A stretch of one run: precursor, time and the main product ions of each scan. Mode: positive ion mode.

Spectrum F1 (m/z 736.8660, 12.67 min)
106.948 250
158.962 238
164.006 238
171.117 238
226.950 999
227.954 226
243.930 220
253.069 220
277.171 303
298.968 256
299.057 274
362.934 434
365.306 333
365.945 208
396.901 315
412.869 208
430.911 820
430.995 208
432.913 214
446.892 226
473.436 250
498.903 297
499.905 226
566.894 285
634.876 333
677.470 256
702.860 518
734.524 416

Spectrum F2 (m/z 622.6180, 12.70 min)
120.970 153
135.051 156
152.047 101
158.962 150
159.966 104
216.923 169
226.953 999
226.991 159
254.841 184
298.916 95
311.298 368
312.302 101
336.927 120
338.338 251
340.342 92
344.870 95
349.250 110
362.924 120
421.236 92
488.955 95
592.867 181
619.354 120
619.388 113
619.428 138
620.369 107
620.409 123
620.503 123
622.613 389

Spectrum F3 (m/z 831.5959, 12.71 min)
216.923 333
226.950 999
227.970 360
228.970 441
263.115 315
294.206 396
352.899 369
362.927 918
363.931 468
393.800 432
420.888 603
422.886 441
430.906 693
488.273 369
498.906 549
498.963 432
575.477 378
656.433 324
696.643 360
701.484 324
755.404 423
761.572 342
767.638 369
828.484 378
828.570 441
829.501 396
829.725 378
831.600 531

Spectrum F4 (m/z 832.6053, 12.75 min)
132.986 274
187.154 354
216.917 228
223.139 285
226.949 999
227.960 274
294.932 354
295.183 211
354.885 211
362.857 245
362.918 257
362.931 365
409.074 205
430.910 754
447.912 217
472.925 308
485.683 223
489.918 251
498.906 314
555.916 263
610.908 205
629.073 217
676.514 223
691.584 205
692.499 251
693.550 291
755.529 228
761.524 211

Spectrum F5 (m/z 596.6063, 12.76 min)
138.833 258
151.023 238
158.960 299
226.948 415
242.286 340
247.143 381
255.963 360
256.960 279
284.292 251
301.210 292
311.295 999
312.288 238
312.324 904
330.131 265
339.344 292
362.927 476
363.942 251
371.248 292
387.240 251
403.126 251
430.927 571
463.252 245
498.745 238
520.988 265
527.322 251
550.812 299
593.506 462
594.506 544

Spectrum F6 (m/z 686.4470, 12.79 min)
158.959 200
226.950 204
290.222 266
298.226 169
298.916 169
328.003 160
336.927 218
362.926 204
430.311 195
430.913 182
441.201 204
464.898 155
469.313 191
485.360 204
506.316 146
532.896 173
570.417 155
582.614 249
587.405 155
617.523 195
621.495 169
626.448 169
644.488 151
683.604 324
683.887 160
684.547 160
684.630 337
686.440 999

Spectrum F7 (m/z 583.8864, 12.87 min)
158.964 662
201.059 619
216.916 358
226.948 999
227.242 293
227.956 304
242.927 500
243.945 510
261.208 326
265.961 478
274.273 391
282.286 282
309.107 348
310.013 434
311.286 250
373.250 402
399.245 478
399.873 380
499.494 282
513.275 250
515.259 293
517.347 326
535.376 337
558.445 304
580.300 337
581.244 293
581.426 413
581.575 434

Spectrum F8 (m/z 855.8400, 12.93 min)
226.948 999
226.999 229
242.925 205
312.915 217
334.934 199
345.282 307
355.107 229
362.926 319
369.210 253
379.911 211
379.943 241
430.908 397
431.914 307
446.874 541
447.906 692
448.887 277
448.931 229
449.188 229
475.014 253
514.563 319
534.891 271
574.158 277
613.602 217
649.365 217
683.829 211
852.547 247
853.786 211
855.837 217

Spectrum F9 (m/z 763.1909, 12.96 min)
164.009 401
220.927 330
226.948 999
228.970 464
281.045 362
347.967 330
352.895 881
355.255 378
358.067 370
361.040 330
362.929 480
379.986 401
381.348 322
420.878 362
420.902 448
431.932 472
431.961 315
434.950 346
478.346 370
488.867 456
498.899 401
504.141 330
629.311 315
693.582 488
723.557 354
729.814 378
760.543 330
760.680 338

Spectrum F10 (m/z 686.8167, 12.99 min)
191.178 381
208.135 350
226.948 999
294.933 340
310.319 505
311.009 371
345.239 433
362.920 577
366.900 350
383.208 340
430.917 844
498.940 422
517.489 422
533.336 443
533.570 340
547.479 525
618.513 340
621.583 330
624.840 371
628.450 319
670.166 433
679.093 371
683.324 330
683.417 391
683.585 463
683.632 773
684.621 443
684.681 330

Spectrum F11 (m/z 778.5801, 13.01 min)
226.952 654
226.957 481
227.956 407
362.923 999
369.239 419
392.282 506
430.905 382
437.181 506
465.223 506
466.322 432
476.995 481
488.866 395
505.872 395
507.130 567
529.452 456
534.002 419
566.901 518
575.095 444
626.592 395
638.572 530
641.133 432
642.826 395
643.104 641
727.303 469
733.911 579
775.534 444
776.751 444
778.580 938

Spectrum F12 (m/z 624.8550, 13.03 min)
99.134 229
140.078 246
158.961 339
167.980 218
195.116 333
216.920 382
217.928 224
226.951 999
227.947 202
242.927 197
250.264 262
255.117 306
277.177 328
286.896 202
287.089 218
296.328 207
311.289 262
329.242 207
350.227 229
362.929 410
367.896 213
409.226 224
430.917 388
431.225 207
453.322 257
490.860 235
622.610 546
622.847 262

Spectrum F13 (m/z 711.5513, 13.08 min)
91.054 195
105.068 176
117.058 176
135.003 202
135.116 165
158.961 198
177.169 270
181.082 150
226.950 573
272.246 161
294.942 340
312.344 254
325.278 296
330.264 172
339.286 157
362.928 292
371.168 153
465.206 157
473.358 157
538.487 176
539.507 206
554.572 232
556.512 999
557.507 558
574.490 168
575.549 157
581.505 195
709.553 153

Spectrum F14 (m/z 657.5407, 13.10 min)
123.115 197
135.015 181
140.043 153
140.062 169
141.045 212
158.964 185
176.989 197
226.949 507
230.930 169
262.260 295
263.254 150
280.262 153
283.197 161
297.272 161
309.189 150
311.280 153
357.141 224
415.192 193
500.479 374
501.493 401
518.495 999
519.499 515
520.519 346
572.904 197
582.297 181
590.548 173
654.479 153
655.589 362

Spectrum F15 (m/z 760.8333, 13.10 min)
95.089 158
98.105 229
158.963 188
184.071 315
195.003 210
207.212 176
226.953 999
286.911 165
307.304 165
359.023 218
362.924 338
365.308 406
366.903 184
367.316 327
392.307 210
420.886 255
430.915 252
431.917 161
447.919 173
449.305 165
490.882 161
520.540 233
542.869 199
554.821 169
660.854 169
702.824 173
719.279 184
721.513 218

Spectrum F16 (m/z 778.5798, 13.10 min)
158.964 288
159.963 160
164.008 440
216.924 153
226.951 999
243.958 236
308.113 139
308.298 149
362.922 312
387.288 250
389.309 153
405.286 205
430.915 219
430.963 146
431.264 160
521.143 149
546.894 149
592.134 142
637.564 264
709.531 142
735.530 191
736.550 239
737.539 298
739.556 198
743.741 146
774.568 153
775.554 170
778.584 468

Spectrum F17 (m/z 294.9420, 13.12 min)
90.976 831
158.965 999
161.067 514
215.017 376
236.186 267
237.122 307
274.996 336
284.833 49

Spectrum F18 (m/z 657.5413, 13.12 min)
123.039 86
135.114 106
140.046 108
158.965 196
207.214 90
226.950 391
245.237 98
263.253 130
264.278 98
264.310 88
281.291 96
338.967 118
339.952 90
355.379 84
362.931 122
389.254 88
430.945 90
434.888 235
500.479 402
501.486 210
502.501 155
515.743 94
518.491 999
519.498 340
532.509 100
546.827 88
587.712 92
654.421 86

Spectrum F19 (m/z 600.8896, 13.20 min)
158.964 205
173.857 80
178.918 62
199.250 62
210.111 74
215.105 56
226.951 999
227.948 121
229.937 71
242.931 62
253.012 71
269.111 53
284.302 59
307.303 85
360.902 66
362.929 187
362.970 74
368.216 53
426.412 60
430.914 458
431.921 69
462.324 59
498.909 248
502.879 63
566.900 91
571.904 56
576.814 56
599.365 59

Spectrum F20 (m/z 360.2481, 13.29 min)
101.126 326
125.982 306
136.931 361
159.982 462
163.145 306
172.949 432
177.991 999
193.993 241
202.158 236
214.012 417
214.917 387
215.186 281
222.928 251
232.925 341
241.201 341
250.943 291
258.221 367
264.266 231
265.864 236
266.273 261
280.182 231
294.346 246
304.967 251
314.883 281
320.913 261
322.813 236
358.208 236
358.368 281

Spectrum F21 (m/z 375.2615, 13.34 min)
118.920 617
136.933 676
142.958 867
154.939 999
173.993 588
179.973 749
196.007 764
211.916 646
212.006 676
220.934 749
241.077 720
264.266 881
265.261 676
267.143 735
273.178 661
278.901 720
282.905 588
296.921 602
298.905 793
313.191 632
315.161 617
316.024 691
325.865 676
347.237 735
354.764 881
357.253 764
368.200 646

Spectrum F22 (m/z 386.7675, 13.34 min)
125.059 251
136.934 270
194.903 251
196.001 479
205.192 223
207.945 232
209.963 362
211.967 232
227.966 260
232.927 562
250.937 307
255.212 246
264.263 999
266.282 232
276.846 228
298.819 279
305.885 302
315.727 223
320.867 232
328.887 232
339.355 288
339.732 423
341.697 279
347.900 228
348.243 390
349.238 232
361.226 246
384.228 256

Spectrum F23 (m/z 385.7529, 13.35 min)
121.099 559
140.045 523
161.130 547
177.995 535
194.969 523
196.009 511
224.937 690
225.954 939
227.967 797
228.968 547
230.888 535
232.927 595
238.997 797
246.971 583
250.944 571
264.267 999
265.269 963
271.140 583
282.855 678
323.128 547
324.341 606
328.885 678
333.391 595
336.919 880
360.251 511
364.925 547
368.215 523
376.223 559

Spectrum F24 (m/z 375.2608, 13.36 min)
136.930 999
175.982 666
193.987 421
194.195 607
208.985 578
214.915 519
226.212 441
232.928 431
249.924 421
262.773 539
263.120 509
264.267 676
265.038 490
281.158 470
284.916 480
286.173 470
286.870 480
289.950 450
291.211 529
296.835 470
305.902 421
308.908 441
315.127 441
319.922 578
334.929 421
359.889 480
361.218 568
366.241 431

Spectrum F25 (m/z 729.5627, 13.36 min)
119.083 178
123.118 123
131.082 165
179.176 310
184.071 126
220.940 126
249.255 116
257.223 207
294.312 126
295.292 110
339.287 113
378.336 165
426.801 165
435.727 129
557.507 149
558.851 116
572.803 116
574.289 113
574.521 999
574.603 129
575.519 527
576.529 220
596.122 155
597.566 126
641.480 126
672.329 168
725.486 226
726.493 113

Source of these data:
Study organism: Bryozoan and Tunicates
Acquired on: maXis
Study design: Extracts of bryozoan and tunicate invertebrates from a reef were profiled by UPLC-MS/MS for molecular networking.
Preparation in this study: Invertebrate extracts analysed by UPLC-MS/MS on a maXis instrument.
Method: UPLC-MS/MS, maXis
Material: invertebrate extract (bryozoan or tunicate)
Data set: Moorea Reef Invertebrate Interactions UPLC MS/MS
Repository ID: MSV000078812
